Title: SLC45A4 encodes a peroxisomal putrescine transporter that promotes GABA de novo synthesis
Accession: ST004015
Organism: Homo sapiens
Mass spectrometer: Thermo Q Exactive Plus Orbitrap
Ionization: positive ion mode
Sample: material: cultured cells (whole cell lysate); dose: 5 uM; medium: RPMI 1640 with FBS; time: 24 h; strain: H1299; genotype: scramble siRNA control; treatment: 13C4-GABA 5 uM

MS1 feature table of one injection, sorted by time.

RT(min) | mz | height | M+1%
1.40 | 284.206 | 8.0e4 | -
1.40 | 524.335 | 4.7e4 | -
1.40 | 289.125 | 4.3e4 | -
1.41 | 380.997 | 8.4e4 | -
1.41 | 436.944 | 5.6e4 | -
1.41 | 239.665 | 2.1e5 | -
1.41 | 264.985 | 8.4e4 | -
1.41 | 286.948 | 7.2e4 | -
1.41 | 226.047 | 6.2e4 | -
1.41 | 266.172 | 5.6e4 | -
1.41 | 302.243 | 5.0e4 | -
1.41 | 213.159 | 4.7e4 | -
1.42 | 168.154 | 1.7e5 | -
1.42 | 195.624 | 9.6e4 | -
1.42 | 237.978 | 1.1e5 | -
1.42 | 578.958 | 1.0e5 | -
1.42 | 315.963 | 9.2e4 | -
1.42 | 159.015 | 7.0e4 | -
1.42 | 356.939 | 6.9e4 | -
1.42 | 130.122 | 5.9e4 | -
1.42 | 184.024 | 5.3e4 | -
1.42 | 790.619 | 5.1e4 | -
1.42 | 262.112 | 4.7e4 | -
1.43 | 298.994 | 1.5e5 | -
1.43 | 211.012 | 1.2e5 | -
1.43 | 297.006 | 1.1e5 | -
1.43 | 324.041 | 7.0e4 | -
1.43 | 245.135 | 5.9e4 | -
1.43 | 343.009 | 5.4e4 | -
1.43 | 344.227 | 5.0e4 | -
1.43 | 168.147 | 4.8e4 | -
1.43 | 432.280 | 4.3e4 | -
1.44 | 114.128 | 2.7e5 | -
1.44 | 225.997 | 2.4e5 | -
1.44 | 139.018 | 1.5e5 | -
1.44 | 421.973 | 1.4e5 | -
1.44 | 342.960 | 8.0e4 | -
1.44 | 351.001 | 6.7e4 | -
1.44 | 195.031 | 5.5e4 | -
1.44 | 427.990 | 5.4e4 | -
